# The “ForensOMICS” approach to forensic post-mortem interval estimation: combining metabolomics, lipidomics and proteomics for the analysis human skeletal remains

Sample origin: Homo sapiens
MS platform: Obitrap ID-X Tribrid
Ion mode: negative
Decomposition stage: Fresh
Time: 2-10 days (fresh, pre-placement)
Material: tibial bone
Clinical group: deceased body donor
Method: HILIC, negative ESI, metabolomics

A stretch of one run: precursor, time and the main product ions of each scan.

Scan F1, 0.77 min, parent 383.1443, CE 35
91.890(98) 113.035(98) 158.090(98) 263.027(100)

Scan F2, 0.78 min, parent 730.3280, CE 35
100.933(73) 115.921(54) 123.030(58) 158.975(77) 209.238(41) 217.972(39) 552.337(78) 684.432(100)

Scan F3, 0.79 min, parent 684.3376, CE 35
110.889(59) 110.937(54) 112.985(100) 174.158(50) 174.208(55) 182.211(44) 325.049(66) 648.515(53)

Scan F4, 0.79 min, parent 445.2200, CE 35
67.058(5) 68.995(40) 112.985(100) 158.000(5) 345.198(7) 428.791(5)

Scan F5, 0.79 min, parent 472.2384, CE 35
69.904(66) 89.951(81) 105.927(100) 146.086(79) 174.116(73) 226.134(77)

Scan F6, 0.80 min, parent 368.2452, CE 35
123.008(17) 181.035(17) 182.069(15) 199.044(25) 224.076(54) 253.143(16) 268.065(19) 292.739(15) 296.097(44) 324.092(100)

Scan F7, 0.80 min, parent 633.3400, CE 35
103.911(86) 113.106(93) 213.053(95) 372.832(100)

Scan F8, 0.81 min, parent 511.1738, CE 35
102.956(96) 238.869(49) 238.931(43) 306.341(28) 306.857(38) 306.916(28) 333.071(87) 336.989(29) 415.652(29) 465.168(100)

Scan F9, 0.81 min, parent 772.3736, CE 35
100.933(67) 115.920(73) 158.975(100) 323.050(58) 405.065(64) 458.397(67) 507.585(67) 538.512(53) 702.312(60) 722.986(64)

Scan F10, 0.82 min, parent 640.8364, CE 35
109.112(80) 164.926(89) 262.301(100) 266.732(99) 382.695(97) 510.161(89) 524.605(84)

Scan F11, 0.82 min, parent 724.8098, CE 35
112.985(66) 114.043(43) 194.220(41) 221.057(42) 248.899(100) 316.887(63) 384.875(38) 384.932(38) 482.319(48) 549.189(37)

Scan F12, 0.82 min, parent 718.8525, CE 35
84.958(30) 92.053(34) 174.956(100) 242.944(41) 409.867(30)

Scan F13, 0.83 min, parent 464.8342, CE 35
81.568(15) 87.194(14) 96.197(13) 106.994(14) 173.404(100) 211.549(14) 260.872(72) 288.664(19) 328.860(44)

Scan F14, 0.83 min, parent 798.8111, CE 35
103.962(59) 111.150(47) 112.985(60) 117.946(53) 165.910(62) 254.916(100) 393.135(86) 480.812(86) 594.636(82) 600.850(79)

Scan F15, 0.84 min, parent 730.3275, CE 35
100.933(70) 114.956(33) 123.002(39) 158.975(64) 444.886(33) 444.970(33) 462.287(100) 512.189(33) 552.338(49) 684.439(39)

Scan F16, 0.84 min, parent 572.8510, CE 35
101.951(51) 164.926(100) 174.955(59) 181.802(53) 287.190(57) 367.002(67) 466.092(61) 526.340(68)

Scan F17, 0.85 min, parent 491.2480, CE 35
100.933(100) 115.157(11) 115.920(64) 158.975(94) 219.774(10) 242.063(10) 331.265(12) 384.381(9) 445.352(19) 454.105(9)

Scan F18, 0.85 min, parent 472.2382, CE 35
87.071(75) 91.017(78) 118.849(83) 126.060(70) 139.007(87) 153.105(75) 173.157(85) 414.075(87) 425.956(100)

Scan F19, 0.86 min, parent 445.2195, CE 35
68.995(29) 82.895(5) 92.081(4) 104.953(9) 112.985(100) 189.785(5) 217.875(5) 240.928(5) 332.753(4) 394.877(4)

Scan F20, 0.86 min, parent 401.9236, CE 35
88.918(28) 129.975(100) 135.073(28) 149.041(24) 211.184(25) 278.076(26) 330.290(26) 359.304(29)

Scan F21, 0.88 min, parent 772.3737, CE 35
100.933(45) 123.025(52) 158.975(57) 193.969(46) 215.758(50) 325.255(51) 337.031(47) 545.948(53) 594.381(100) 680.894(64)

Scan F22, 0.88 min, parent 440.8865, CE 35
78.038(45) 119.877(44) 135.162(37) 146.961(44) 174.955(100) 304.912(51) 353.310(40)

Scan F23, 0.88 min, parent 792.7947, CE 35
122.897(55) 172.842(50) 244.031(50) 277.691(57) 361.030(57) 384.413(54) 384.873(100) 462.873(61) 527.295(65) 554.107(59)

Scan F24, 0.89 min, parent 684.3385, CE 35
95.879(50) 103.909(55) 112.985(100) 202.981(50) 374.332(50) 383.867(50) 409.098(50) 463.040(51) 492.204(54) 505.316(51)

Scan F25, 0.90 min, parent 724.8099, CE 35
112.986(70) 248.900(100) 276.942(49) 293.874(46) 316.887(93) 316.948(64) 359.219(54) 504.159(54) 538.564(47) 593.430(50)

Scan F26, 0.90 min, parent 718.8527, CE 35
132.054(39) 139.152(38) 174.956(100) 310.870(69) 352.201(44) 378.918(52) 446.848(54) 615.610(42)

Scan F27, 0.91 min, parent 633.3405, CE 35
80.009(87) 104.066(92) 241.142(95) 277.847(95) 284.956(93) 403.495(100) 546.497(89)

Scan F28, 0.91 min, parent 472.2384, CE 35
99.084(85) 181.040(100) 344.182(84) 374.700(88) 434.442(85) 448.093(96)

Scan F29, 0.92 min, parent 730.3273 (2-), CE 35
158.975(14) 173.404(100) 173.413(16) 174.356(10) 531.916(11) 552.335(24) 594.383(18) 684.430(36) 701.023(11) 893.721(9)

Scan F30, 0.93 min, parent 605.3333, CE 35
100.933(100) 112.985(34) 113.105(23) 115.921(42) 158.975(95) 174.879(24) 248.901(29) 305.705(26) 336.193(23) 368.390(25)

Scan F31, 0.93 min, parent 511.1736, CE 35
102.956(75) 238.931(86) 306.858(33) 306.919(47) 315.061(36) 333.072(100) 396.856(39) 416.928(36) 425.257(38) 465.168(88)

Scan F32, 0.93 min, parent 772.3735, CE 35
100.933(55) 107.011(52) 108.061(51) 158.974(76) 192.164(71) 206.915(83) 287.122(96) 490.258(100) 502.250(82) 514.006(91)

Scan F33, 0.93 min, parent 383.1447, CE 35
84.009(100) 136.974(68) 178.948(76) 246.884(95) 344.282(78) 350.765(76)

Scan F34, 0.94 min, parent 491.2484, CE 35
70.100(8) 100.933(100) 115.920(46) 122.881(7) 154.056(9) 158.975(95) 172.139(9) 266.969(9) 301.341(9) 331.265(10)

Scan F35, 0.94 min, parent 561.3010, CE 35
83.087(43) 106.021(41) 112.985(100) 188.883(39) 211.912(43) 258.085(44) 278.712(58) 500.945(51) 549.555(43)

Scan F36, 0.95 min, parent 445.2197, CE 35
68.995(43) 104.953(7) 112.985(100) 231.074(5) 240.928(6) 293.952(5) 302.965(5)

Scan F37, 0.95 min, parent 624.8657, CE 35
80.058(62) 130.004(64) 187.233(58) 222.221(60) 284.930(100) 340.834(59) 350.109(65) 352.917(70) 379.957(66) 519.863(64)

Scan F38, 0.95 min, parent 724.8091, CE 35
83.057(61) 97.876(57) 122.997(69) 248.900(100) 316.887(65) 384.876(82) 392.215(67) 535.686(54) 628.942(74) 656.996(65)

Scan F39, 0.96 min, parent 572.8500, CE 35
93.032(65) 156.888(56) 164.927(100) 174.955(84) 188.154(59) 192.035(70) 460.141(69) 526.339(76)

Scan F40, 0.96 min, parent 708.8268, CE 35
122.950(90) 186.974(83) 349.977(100) 418.969(86) 428.843(80) 505.426(89) 538.835(100) 621.578(91) 632.576(87) 634.410(84)

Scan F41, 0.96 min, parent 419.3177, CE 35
89.024(90) 90.982(26) 148.956(53) 284.930(38) 320.186(29) 357.282(100) 377.416(32)

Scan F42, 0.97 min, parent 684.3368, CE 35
112.985(100) 123.010(56) 145.928(37) 217.932(39) 561.350(38)

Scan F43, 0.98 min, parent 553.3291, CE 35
100.933(98) 102.062(49) 158.975(100) 174.070(45) 190.221(52) 260.841(51) 293.725(55) 310.988(53)

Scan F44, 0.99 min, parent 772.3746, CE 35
100.933(97) 102.075(41) 123.025(69) 216.907(66) 281.857(76) 317.892(92) 365.278(88) 459.541(78) 547.083(93) 594.382(100)

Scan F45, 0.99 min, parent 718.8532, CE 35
122.963(56) 156.044(56) 174.956(100) 242.943(60) 310.870(99) 421.179(61) 584.077(67) 650.466(62)

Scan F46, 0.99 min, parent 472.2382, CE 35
112.873(89) 123.886(95) 209.127(97) 276.943(100) 284.110(96) 445.838(95)

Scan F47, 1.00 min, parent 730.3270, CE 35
91.093(39) 100.933(76) 115.921(49) 122.948(53) 158.976(70) 508.578(50) 518.464(51) 543.383(45) 552.337(100) 719.448(42)

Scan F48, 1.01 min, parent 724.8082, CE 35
112.986(76) 123.044(51) 248.900(63) 250.136(56) 255.869(54) 313.948(49) 316.887(100) 384.875(52) 388.788(51) 452.863(84)

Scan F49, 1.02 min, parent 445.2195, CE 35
68.995(39) 68.997(8) 75.916(5) 104.953(8) 112.985(100) 126.097(6) 141.042(6) 241.021(5) 296.203(5)

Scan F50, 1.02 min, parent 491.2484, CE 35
100.933(100) 115.920(60) 158.975(96) 278.954(12) 331.266(25) 346.384(12) 358.034(11) 365.429(14) 388.052(12) 456.092(14)

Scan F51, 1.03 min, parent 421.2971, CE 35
70.027(33) 74.891(34) 89.024(100) 95.887(28) 148.956(45) 332.081(35) 357.282(77) 406.404(34)

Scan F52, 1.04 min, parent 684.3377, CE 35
112.985(100) 118.087(36) 177.204(31) 192.224(36) 289.913(33) 352.181(38) 366.962(35) 458.795(45) 507.374(36) 522.449(34)

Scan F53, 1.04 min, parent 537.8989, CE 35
98.120(39) 123.045(51) 129.975(100) 266.322(40) 270.305(40) 273.241(36) 279.170(38) 322.783(42) 335.170(54)

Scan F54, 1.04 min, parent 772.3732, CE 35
100.933(100) 115.920(72) 158.975(90) 213.917(71) 298.201(77) 405.245(75) 496.520(73) 516.149(79) 588.402(81) 712.198(74)

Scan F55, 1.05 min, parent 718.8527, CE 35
83.938(34) 120.021(39) 174.956(100) 197.768(36) 257.768(36) 310.870(35) 376.394(34) 378.918(50) 402.760(38) 635.495(50)

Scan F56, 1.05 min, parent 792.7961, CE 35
128.909(54) 248.012(90) 248.898(100) 265.913(73) 316.887(91) 328.095(75) 427.848(67) 432.266(89) 675.342(91) 685.381(84)

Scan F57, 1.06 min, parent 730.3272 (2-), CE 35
158.975(8) 173.407(100) 272.037(8) 356.227(8) 462.285(10) 475.388(9) 552.336(14) 594.382(13) 674.351(9) 684.433(15)

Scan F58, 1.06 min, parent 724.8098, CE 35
112.986(43) 171.965(33) 235.855(40) 248.900(100) 259.124(31) 316.886(39) 355.905(45) 384.876(39) 452.862(67) 520.851(47)

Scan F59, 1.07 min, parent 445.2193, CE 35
68.995(29) 104.953(9) 112.985(100) 123.012(6) 124.076(6) 185.100(5) 195.149(7) 342.076(7) 440.947(6)

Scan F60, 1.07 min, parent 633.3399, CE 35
93.939(80) 120.985(80) 129.953(85) 160.976(79) 163.141(81) 286.832(84) 506.795(86) 514.537(100)
